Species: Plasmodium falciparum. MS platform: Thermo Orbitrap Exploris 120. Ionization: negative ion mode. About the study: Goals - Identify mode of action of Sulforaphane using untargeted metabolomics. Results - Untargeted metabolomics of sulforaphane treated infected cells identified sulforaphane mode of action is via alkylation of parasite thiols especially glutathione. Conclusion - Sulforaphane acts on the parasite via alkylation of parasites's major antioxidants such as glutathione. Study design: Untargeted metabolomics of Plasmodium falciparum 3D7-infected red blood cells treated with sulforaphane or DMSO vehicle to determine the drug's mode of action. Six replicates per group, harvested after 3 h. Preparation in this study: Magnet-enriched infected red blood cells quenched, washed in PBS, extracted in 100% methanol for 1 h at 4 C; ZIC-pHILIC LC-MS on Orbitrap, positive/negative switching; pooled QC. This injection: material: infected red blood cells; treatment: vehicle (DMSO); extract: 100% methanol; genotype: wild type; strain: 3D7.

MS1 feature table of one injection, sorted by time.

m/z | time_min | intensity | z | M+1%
512.203 | 8.56 | 7.8e4 | - | -
638.353 | 8.56 | 7.4e4 | - | -
258.098 | 8.58 | 8.9e4 | - | -
116.035 | 8.59 | 1.4e5 | - | -
354.170 | 8.59 | 1.4e5 | - | -
203.067 | 8.59 | 1.1e5 | - | -
483.213 | 8.59 | 1.1e5 | - | -
184.061 | 8.59 | 7.5e4 | - | -
93.020 | 8.59 | 6.5e4 | - | -
259.073 | 8.61 | 4.8e5 | 1 | 10
534.235 | 8.61 | 1.6e5 | - | -
554.250 | 8.61 | 1.2e5 | - | -
101.734 | 8.61 | 1.2e5 | - | -
463.198 | 8.61 | 9.2e4 | - | -
275.047 | 8.61 | 8.2e4 | - | -
389.270 | 8.61 | 7.6e4 | - | -
217.108 | 8.61 | 7.5e4 | - | -
607.347 | 8.61 | 6.8e4 | - | -
171.066 | 8.62 | 5.0e5 | - | -
74.025 | 8.62 | 1.6e5 | - | -
170.997 | 8.62 | 1.2e5 | - | -
426.135 | 8.62 | 9.7e4 | - | -
642.254 | 8.62 | 7.5e4 | - | -
675.267 | 8.62 | 7.4e4 | - | -
490.306 | 8.64 | 2.5e5 | 1 | 20
411.057 | 8.64 | 1.4e5 | - | -
147.049 | 8.64 | 1.2e5 | - | -
116.072 | 8.64 | 1.2e5 | - | -
305.081 | 8.64 | 1.1e5 | - | -
199.145 | 8.64 | 8.5e4 | - | -
784.150 | 8.65 | 2.2e5 | 1 | 29
296.136 | 8.65 | 1.4e5 | - | -
404.155 | 8.65 | 1.3e5 | - | -
593.261 | 8.65 | 9.0e4 | - | -
399.250 | 8.67 | 2.3e5 | - | -
164.035 | 8.67 | 1.5e5 | - | -
278.188 | 8.68 | 2.3e5 | - | -
598.382 | 8.68 | 2.2e5 | 1 | 38
316.151 | 8.68 | 1.9e5 | - | -
292.203 | 8.68 | 1.9e5 | - | -
531.255 | 8.68 | 8.5e4 | - | -
227.092 | 8.68 | 8.2e4 | - | -
551.286 | 8.68 | 6.9e4 | - | -
285.134 | 8.68 | 6.4e4 | - | -
226.164 | 8.73 | 4.8e5 | - | -
144.030 | 8.73 | 3.9e5 | - | -
372.222 | 8.73 | 3.2e5 | - | -
396.189 | 8.73 | 1.5e5 | - | -
227.104 | 8.73 | 1.2e5 | - | -
82.616 | 8.73 | 1.0e5 | - | -
677.443 | 8.73 | 7.6e4 | 1 | 48
437.168 | 8.74 | 6.5e5 | - | -
126.020 | 8.74 | 2.3e5 | - | -
157.051 | 8.74 | 1.7e5 | - | -
353.158 | 8.74 | 1.4e5 | - | -
225.099 | 8.74 | 1.2e5 | - | -
159.077 | 8.74 | 1.2e5 | - | -
503.352 | 8.74 | 8.0e4 | - | -
718.488 | 8.74 | 6.6e4 | - | -
116.929 | 8.76 | 6.9e5 | - | -
969.705 | 8.76 | 2.2e5 | - | -
143.916 | 8.76 | 2.2e5 | - | -
713.474 | 8.77 | 5.8e5 | - | -
438.171 | 8.79 | 1.3e5 | - | -
363.120 | 8.79 | 1.0e5 | - | -
233.078 | 8.80 | 4.9e5 | 1 | 11
591.344 | 8.80 | 3.7e5 | - | -
731.528 | 8.80 | 3.1e5 | - | -
127.076 | 8.80 | 1.6e5 | - | -
596.367 | 8.80 | 1.6e5 | 1 | 33
93.020 | 8.80 | 7.8e4 | - | -
140.072 | 8.80 | 7.4e4 | - | -
368.095 | 8.80 | 6.5e4 | - | -
747.519 | 8.80 | 6.5e4 | - | -
623.403 | 8.82 | 5.8e5 | 1 | 34
81.059 | 8.82 | 1.7e5 | - | -
970.708 | 8.82 | 1.2e5 | - | -
187.061 | 8.82 | 1.1e5 | - | -
742.540 | 8.82 | 1.0e5 | - | -
247.119 | 8.82 | 7.3e4 | - | -
589.328 | 8.83 | 1.2e5 | - | -
771.568 | 8.83 | 1.0e5 | 1 | 41
663.426 | 8.83 | 9.9e4 | - | -
279.180 | 8.83 | 7.7e4 | - | -
955.689 | 8.85 | 3.2e5 | 1 | 65
279.099 | 8.85 | 2.1e5 | 1 | 18
715.470 | 8.85 | 2.0e5 | 1 | 43
717.485 | 8.85 | 1.7e5 | - | -
533.253 | 8.85 | 6.8e4 | - | -
215.092 | 8.85 | 6.7e4 | - | -
567.270 | 8.86 | 7.3e4 | - | -
514.214 | 8.86 | 6.8e4 | - | -
189.088 | 8.88 | 3.0e5 | 1 | 11
892.406 | 8.88 | 2.4e5 | 1 | 47
445.699 | 8.88 | 1.7e5 | 2 | 53
592.347 | 8.88 | 1.2e5 | - | -
119.035 | 8.88 | 9.7e4 | - | -
817.512 | 8.88 | 7.3e4 | - | -
148.044 | 8.89 | 6.2e5 | 1 | 8
637.430 | 8.89 | 2.0e5 | 1 | 34
641.425 | 8.89 | 9.4e4 | 1 | 34
983.720 | 8.89 | 9.3e4 | - | -
600.380 | 8.89 | 6.8e4 | - | -
795.433 | 8.91 | 2.7e5 | 1 | 43
714.478 | 8.91 | 2.4e5 | - | -
219.099 | 8.91 | 1.4e5 | - | -
176.002 | 8.91 | 1.2e5 | - | -
593.323 | 8.91 | 9.8e4 | - | -
548.312 | 8.91 | 7.3e4 | - | -
863.597 | 8.91 | 6.8e4 | 1 | 53
513.211 | 8.92 | 3.0e5 | - | -
745.513 | 8.92 | 1.2e5 | - | -
329.124 | 8.92 | 9.0e4 | - | -
201.077 | 8.92 | 8.5e4 | - | -
377.142 | 8.94 | 1.9e5 | - | -
667.440 | 8.94 | 1.6e5 | 1 | 37
232.083 | 8.94 | 1.3e5 | - | -
469.205 | 8.94 | 1.0e5 | 1 | 25
423.152 | 8.94 | 1.0e5 | - | -
855.365 | 8.94 | 1.0e5 | 1 | 51
352.064 | 8.94 | 9.4e4 | - | -
543.234 | 8.94 | 7.5e4 | - | -
168.050 | 8.96 | 9.6e4 | - | -
396.181 | 8.96 | 7.8e4 | - | -
534.197 | 8.97 | 1.5e5 | 1 | 19
179.056 | 8.97 | 1.1e5 | - | -
893.608 | 8.97 | 7.6e4 | 1 | 45
444.210 | 9.02 | 3.5e5 | 1 | 23
514.344 | 9.02 | 2.0e5 | - | -
417.163 | 9.03 | 8.3e4 | - | -
293.114 | 9.05 | 1.1e5 | - | -
225.065 | 9.05 | 8.4e4 | - | -
93.020 | 9.05 | 7.5e4 | - | -
514.299 | 9.06 | 2.5e5 | - | -
91.030 | 9.06 | 1.5e5 | - | -
216.107 | 9.06 | 1.3e5 | - | -
171.077 | 9.06 | 9.1e4 | - | -
577.328 | 9.08 | 7.0e5 | 1 | 31
124.991 | 9.08 | 2.4e5 | - | -
426.192 | 9.08 | 1.1e5 | - | -
414.170 | 9.09 | 1.9e5 | 1 | 24
258.098 | 9.09 | 1.2e5 | - | -
804.500 | 9.09 | 8.5e4 | - | -
255.110 | 9.09 | 6.8e4 | - | -
448.230 | 9.11 | 7.2e5 | 1 | 22
462.246 | 9.11 | 2.7e5 | - | -
157.025 | 9.11 | 1.1e5 | - | -
82.278 | 9.12 | 2.3e5 | - | -
718.306 | 9.12 | 2.3e5 | 1 | 39
286.188 | 9.12 | 6.7e4 | - | -
803.496 | 9.14 | 2.0e5 | - | -
260.089 | 9.14 | 1.3e5 | - | -
82.389 | 9.14 | 8.6e4 | - | -
350.103 | 9.14 | 7.1e4 | - | -
288.156 | 9.15 | 1.7e5 | - | -
273.076 | 9.17 | 2.9e5 | - | -
403.556 | 9.17 | 1.3e5 | - | -
808.119 | 9.18 | 1.6e5 | 1 | 29
356.171 | 9.20 | 1.6e5 | - | -
258.182 | 9.20 | 1.5e5 | - | -
514.292 | 9.21 | 9.5e4 | - | -
378.134 | 9.21 | 8.9e4 | - | -
364.118 | 9.21 | 7.6e4 | - | -
517.334 | 9.23 | 1.8e5 | - | -
514.350 | 9.25 | 2.6e5 | - | -
161.914 | 9.26 | 1.6e5 | - | -
743.504 | 9.26 | 8.9e4 | - | -
243.899 | 9.26 | 6.4e4 | - | -
514.304 | 9.28 | 2.6e5 | - | -
134.895 | 9.29 | 1.2e5 | - | -
514.357 | 9.31 | 8.1e4 | - | -
143.916 | 9.32 | 1.5e5 | - | -
123.946 | 9.32 | 1.3e5 | - | -
117.929 | 9.32 | 1.2e5 | - | -
473.311 | 9.34 | 8.2e4 | - | -
93.020 | 9.35 | 7.3e4 | - | -
283.078 | 9.37 | 1.3e5 | - | -
167.058 | 9.37 | 1.1e5 | - | -
618.391 | 9.37 | 7.4e4 | - | -
357.141 | 9.38 | 6.5e4 | - | -
308.057 | 9.41 | 1.2e5 | - | -
254.067 | 9.43 | 7.0e4 | - | -
422.171 | 9.43 | 6.7e4 | - | -
128.072 | 9.44 | 3.6e5 | - | -
175.072 | 9.44 | 3.2e5 | - | -
627.409 | 9.47 | 1.1e5 | 1 | 32
245.114 | 9.49 | 7.4e5 | - | -
211.084 | 9.49 | 6.1e5 | 1 | 9
955.689 | 9.49 | 3.1e5 | - | -
206.047 | 9.49 | 1.3e5 | - | -
359.157 | 9.49 | 1.2e5 | - | -
216.099 | 9.49 | 8.8e4 | - | -
251.115 | 9.50 | 2.6e5 | 1 | 17
689.428 | 9.50 | 2.2e5 | 1 | 45
165.041 | 9.50 | 1.9e5 | - | -
745.543 | 9.52 | 1.8e5 | - | -
145.062 | 9.52 | 1.0e5 | - | -
504.210 | 9.52 | 9.8e4 | - | -
657.420 | 9.52 | 8.9e4 | 1 | 36
489.312 | 9.52 | 8.8e4 | - | -
